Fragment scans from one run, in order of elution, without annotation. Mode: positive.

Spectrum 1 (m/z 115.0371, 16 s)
86.071 20
115.037 999

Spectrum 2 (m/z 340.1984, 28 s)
86.097 186
132.104 999
133.106 55
137.045 28
159.028 135
175.119 55
176.101 33
203.142 40
205.124 29
207.085 43
302.130 34
313.212 27
321.138 26
338.184 64

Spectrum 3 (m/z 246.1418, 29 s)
84.042 346
86.099 303
116.068 303
118.091 393
119.092 284
129.103 327
130.055 260
132.106 412
133.060 260
183.118 516
200.130 464
228.125 601
229.121 999
230.107 189

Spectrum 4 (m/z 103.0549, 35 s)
102.047 66
102.110 63
102.129 61
103.055 999

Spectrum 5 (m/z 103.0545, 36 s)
102.048 131
102.092 94
102.128 71
103.035 105
103.056 999

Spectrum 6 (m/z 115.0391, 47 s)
87.043 190
97.030 76
115.039 999

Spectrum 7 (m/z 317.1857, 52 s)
130.087 500
147.077 489
171.118 760
171.160 500
173.135 520
185.127 427
196.097 635
201.091 906
201.128 864
215.136 989
226.119 395
277.001 427
300.155 395
315.176 999

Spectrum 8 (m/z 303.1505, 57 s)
93.044 190
110.072 999
118.085 204
143.119 317
173.129 289
175.107 232
187.069 327
200.140 162
201.125 359
215.143 352
257.142 176
285.289 162
286.161 190
303.149 971

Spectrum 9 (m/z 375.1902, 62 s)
120.083 723
130.088 528
133.063 804
147.077 735
147.115 654
166.088 804
186.087 654
199.075 563
228.135 632
244.171 585
302.171 551
335.173 746
357.306 999
373.272 540

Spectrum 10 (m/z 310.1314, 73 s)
97.100 366
120.081 429
123.116 455
136.078 434
166.088 408
213.132 417
240.062 225
245.242 289
263.236 485
264.122 315
265.250 485
292.113 255
293.117 463
310.131 999

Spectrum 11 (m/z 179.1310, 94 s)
78.068 71
84.082 171
86.095 993
110.068 65
113.091 87
119.051 160
129.083 77
129.106 71
130.086 215
130.108 79
147.113 286
156.125 177
175.110 81
179.131 999

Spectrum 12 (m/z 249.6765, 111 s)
86.096 999
87.099 50
110.073 43
116.071 44
129.105 37
140.084 35
147.113 37
158.093 45
175.122 441
176.123 37
199.183 695
200.185 91
227.178 342
228.178 45

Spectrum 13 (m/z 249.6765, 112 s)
84.079 42
86.097 999
87.098 77
110.072 35
116.073 46
130.088 44
158.093 43
159.095 49
175.122 332
185.073 46
199.183 839
200.186 88
227.178 271
248.111 33

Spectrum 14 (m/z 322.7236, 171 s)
86.096 432
129.104 45
130.087 77
143.119 999
144.123 54
147.114 136
171.113 293
182.083 73
187.146 96
197.131 55
215.141 36
260.200 73
321.218 57
322.724 153

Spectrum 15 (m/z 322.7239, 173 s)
86.096 391
120.083 60
126.091 47
129.102 56
130.087 121
143.120 999
144.122 64
147.115 128
171.114 327
187.146 105
215.143 65
260.197 69
321.221 65
322.721 112

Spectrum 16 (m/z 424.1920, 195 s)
86.096 131
120.081 128
124.076 95
136.076 70
168.138 119
180.105 999
181.108 94
196.137 217
303.172 906
304.175 171
310.179 84
408.214 112
422.170 86
422.254 85

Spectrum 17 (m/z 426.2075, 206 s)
86.097 97
116.073 35
120.081 38
121.089 27
126.092 41
180.104 999
181.107 101
266.098 28
305.189 500
306.191 124
389.273 33
424.188 113
424.276 33
426.206 41

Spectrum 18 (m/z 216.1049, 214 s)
91.053 124
104.999 121
123.116 113
128.058 106
138.056 136
141.128 113
156.075 128
176.109 109
179.088 113
181.163 121
193.090 181
197.053 117
202.099 121
216.105 999

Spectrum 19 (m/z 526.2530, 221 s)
86.095 77
120.082 87
133.033 141
136.077 65
150.060 999
196.138 61
217.135 72
245.130 60
279.234 91
523.264 86
523.295 60
523.375 178
524.321 60
524.367 83

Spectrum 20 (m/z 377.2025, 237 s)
87.043 187
99.081 372
151.113 248
161.135 171
171.103 224
179.146 235
259.120 211
259.210 253
277.130 195
277.219 902
295.228 999
363.166 134
375.164 139
375.195 253

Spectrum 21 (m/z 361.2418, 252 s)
135.085 148
149.101 185
175.074 154
199.098 138
222.153 360
239.167 135
240.162 220
268.195 774
269.192 156
277.216 220
327.243 236
345.244 175
359.210 183
361.244 999

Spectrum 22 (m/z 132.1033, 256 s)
86.096 999
132.104 953

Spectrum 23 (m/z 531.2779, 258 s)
86.097 312
110.071 319
147.081 221
156.078 687
243.080 641
317.204 221
335.231 395
353.248 206
512.304 263
512.349 295
513.263 999
514.268 324
528.296 255
528.341 422

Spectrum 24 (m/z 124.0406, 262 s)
78.033 95
124.039 999

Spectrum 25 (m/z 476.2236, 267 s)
116.069 154
117.038 950
186.096 303
213.125 100
214.091 999
215.097 105
269.194 79
279.140 105
333.167 117
361.162 871
363.162 75
474.252 115
474.338 95
476.228 396

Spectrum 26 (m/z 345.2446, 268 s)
121.101 251
159.118 240
161.132 272
165.098 199
171.118 216
173.136 269
253.199 593
271.206 310
281.234 196
314.162 184
323.169 205
327.232 999
329.255 184
345.243 663

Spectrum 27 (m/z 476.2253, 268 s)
116.071 251
117.038 722
118.042 118
123.120 90
136.077 315
186.100 236
214.093 999
215.092 108
279.135 259
333.167 132
347.117 98
361.161 852
362.167 94
476.221 309

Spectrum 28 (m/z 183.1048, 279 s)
105.046 69
113.965 35
127.040 782
129.072 37
141.062 65
156.136 25
159.972 147
165.125 39
183.104 999

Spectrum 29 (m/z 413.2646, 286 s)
81.068 254
109.106 215
119.089 188
151.078 153
177.089 150
238.172 185
253.111 176
295.207 200
295.231 161
359.221 311
377.237 242
396.259 153
411.274 191
413.264 999

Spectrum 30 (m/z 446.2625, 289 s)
95.085 94
116.074 95
185.130 100
201.129 107
241.167 104
269.197 91
303.215 98
350.208 115
353.257 146
427.255 118
429.301 154
444.297 92
444.325 94
446.263 999

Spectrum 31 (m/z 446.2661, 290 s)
133.104 679
157.108 429
171.119 757
257.152 476
349.212 999
355.263 460
375.222 632
410.256 585
411.236 640
411.290 476
412.302 437
428.295 624
430.234 476
444.273 538

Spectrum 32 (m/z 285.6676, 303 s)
149.131 217
200.112 257
206.116 521
215.124 818
224.127 749
225.129 275
233.132 999
242.138 648
251.142 746
260.145 449
263.155 322
272.157 572
274.159 214
283.171 206

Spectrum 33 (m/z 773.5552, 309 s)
161.133 79
255.213 189
283.172 87
329.176 151
329.249 999
330.255 240
335.235 93
347.258 495
353.249 237
355.263 245
364.223 100
371.262 122
373.275 454
389.271 165

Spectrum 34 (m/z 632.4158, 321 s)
355.266 515
373.276 115
374.279 226
391.290 194
411.223 167
429.237 245
447.245 378
465.258 280
605.903 167
613.389 107
623.402 108
629.385 139
630.360 110
632.413 999

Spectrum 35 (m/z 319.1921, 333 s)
109.093 164
119.086 202
137.098 196
147.113 188
165.093 999
166.100 296
177.090 211
189.089 190
191.109 193
203.108 545
273.183 258
283.171 255
301.179 788
302.184 299

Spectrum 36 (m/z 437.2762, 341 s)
147.117 125
195.138 156
355.264 999
356.270 122
373.281 143
400.233 135
401.239 273
403.255 178
409.189 268
411.218 207
418.237 135
435.198 167
435.242 244
435.305 148

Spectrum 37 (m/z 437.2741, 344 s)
125.099 119
146.114 107
208.079 107
273.223 132
355.264 999
356.266 121
357.274 107
409.189 276
427.195 217
428.764 139
435.238 194
435.272 228
435.313 146
437.269 367

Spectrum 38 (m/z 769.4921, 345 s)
199.152 33
211.151 37
213.166 49
245.157 45
247.170 48
254.209 35
279.235 202
280.237 50
337.253 54
355.265 999
356.269 262
373.276 624
374.278 218
391.294 36

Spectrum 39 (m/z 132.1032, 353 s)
86.095 999
132.103 764

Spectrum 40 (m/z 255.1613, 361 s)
93.068 699
95.087 549
117.058 549
168.051 616
171.074 599
187.149 549
192.119 516
205.843 866
224.127 949
227.128 733
228.136 816
232.124 516
237.199 999
239.147 682

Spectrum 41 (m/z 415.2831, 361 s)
145.099 333
147.115 455
149.132 318
247.173 558
249.195 524
299.202 313
339.269 450
351.256 372
355.267 485
357.282 656
359.262 367
397.311 857
413.266 999
413.300 534

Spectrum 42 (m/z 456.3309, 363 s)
95.085 108
133.103 120
139.114 101
167.111 98
181.127 103
277.217 150
385.237 145
401.235 93
413.264 120
421.261 175
439.268 121
454.255 92
454.326 101
456.330 999

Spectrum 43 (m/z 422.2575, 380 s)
121.105 150
123.117 189
135.115 271
149.136 208
163.151 161
203.142 153
277.219 753
307.189 164
337.257 159
359.189 999
377.198 153
405.236 222
407.295 178
420.251 192

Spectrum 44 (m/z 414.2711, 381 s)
99.081 69
131.092 71
161.137 63
221.144 61
233.160 58
251.190 63
252.188 64
315.231 61
367.211 75
395.300 90
397.302 114
398.314 55
412.306 119
414.272 999

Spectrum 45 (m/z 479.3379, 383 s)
121.102 588
149.098 804
189.130 736
206.104 554
219.138 574
221.135 513
223.166 641
361.236 540
386.216 999
441.330 533
459.303 608
462.340 979
476.305 635
479.339 554

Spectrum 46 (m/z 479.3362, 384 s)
149.096 648
187.113 579
206.103 919
223.174 481
239.167 456
300.234 506
386.219 623
441.341 500
445.294 561
461.250 721
462.342 943
476.282 506
477.283 919
477.326 999

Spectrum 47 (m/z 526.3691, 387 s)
95.085 88
132.102 66
142.028 999
145.103 68
367.339 206
368.341 97
377.273 56
385.354 284
475.311 57
487.323 66
489.366 63
507.377 57
524.364 66
526.369 87

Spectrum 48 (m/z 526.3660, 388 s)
81.069 64
142.029 999
175.150 76
239.176 47
367.333 110
373.276 53
385.352 107
489.357 62
491.301 64
493.325 56
505.364 56
523.318 101
524.331 53
526.366 51

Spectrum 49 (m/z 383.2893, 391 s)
131.087 113
135.116 84
145.104 101
159.120 182
177.128 84
185.134 134
199.151 80
201.169 82
235.174 142
255.219 102
329.248 88
337.257 129
367.306 84
383.287 999

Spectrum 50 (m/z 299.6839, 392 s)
159.120 321
178.105 147
183.110 160
187.105 179
215.124 145
220.129 199
238.142 167
247.149 805
256.152 999
265.161 957
266.161 150
274.163 150
277.165 339
280.271 209

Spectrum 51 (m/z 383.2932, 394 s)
95.087 52
131.087 103
145.100 64
159.117 94
185.133 104
199.151 60
213.164 56
241.195 78
337.254 56
364.199 53
365.271 57
367.300 63
381.263 118
383.289 999

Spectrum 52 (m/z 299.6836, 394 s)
119.018 114
135.117 132
143.088 121
168.082 90
224.129 188
229.140 217
247.150 231
256.156 999
258.837 107
265.159 495
268.166 105
274.172 90
280.242 96
286.179 143

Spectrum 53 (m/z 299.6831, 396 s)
123.082 99
159.121 112
175.153 103
197.136 117
206.116 159
229.136 108
238.143 148
247.148 559
256.154 999
265.155 759
268.161 229
268.271 168
274.175 108
297.189 108

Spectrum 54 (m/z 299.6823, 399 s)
111.082 166
125.100 170
147.122 272
197.125 166
238.142 217
247.146 332
256.151 999
259.155 280
265.155 680
267.156 221
271.157 170
280.238 208
280.264 276
282.277 179

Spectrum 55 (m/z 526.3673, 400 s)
132.101 104
142.028 999
147.117 107
150.061 147
211.153 99
339.273 123
367.335 102
487.342 87
488.322 412
489.318 112
506.328 319
507.335 128
523.327 88
524.349 156

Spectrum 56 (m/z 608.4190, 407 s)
357.280 801
358.285 271
395.226 187
413.238 357
414.241 163
431.249 612
432.250 261
447.246 180
449.257 527
450.260 163
467.268 221
599.422 106
599.922 127
608.423 999

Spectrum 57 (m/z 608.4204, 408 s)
215.183 111
357.281 874
358.287 293
395.228 167
413.238 334
414.242 90
431.247 366
432.251 113
449.260 592
450.264 142
467.265 172
468.272 79
599.923 132
608.422 999

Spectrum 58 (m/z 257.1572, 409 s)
93.071 132
107.084 145
170.074 145
197.108 201
201.065 142
225.133 475
234.141 999
235.149 180
239.153 219
243.094 145
243.142 168
246.076 186
246.150 356
253.114 142

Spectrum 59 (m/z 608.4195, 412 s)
275.204 124
357.280 999
358.287 365
395.221 146
413.241 206
431.249 420
432.255 108
433.256 79
449.260 533
450.264 144
467.271 227
599.916 122
605.367 148
608.424 965

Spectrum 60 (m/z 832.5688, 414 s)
299.262 362
300.265 128
355.267 71
357.281 999
358.284 239
375.289 116
383.297 148
384.299 71
401.304 183
419.317 169
422.268 97
440.279 936
441.280 208
829.616 124

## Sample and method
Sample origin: Mus musculus
Mass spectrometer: maXis
Preparation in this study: Feces extracted with ethanol-water (9:1), sulfadimethoxine internal standard; reverse-phase C18 LC-MS, ESI positive, maXis Impact HD.
Health: NASH, HCC, CD8KO
Strain: C57Bl/6
Treatment: high-fat diet
Material: feces
Method: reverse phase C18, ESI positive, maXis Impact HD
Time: 11 months
Genotype: Cd8a knockout
Antibiotics: none
Extract: ethanol-water (9:1)
Dataset: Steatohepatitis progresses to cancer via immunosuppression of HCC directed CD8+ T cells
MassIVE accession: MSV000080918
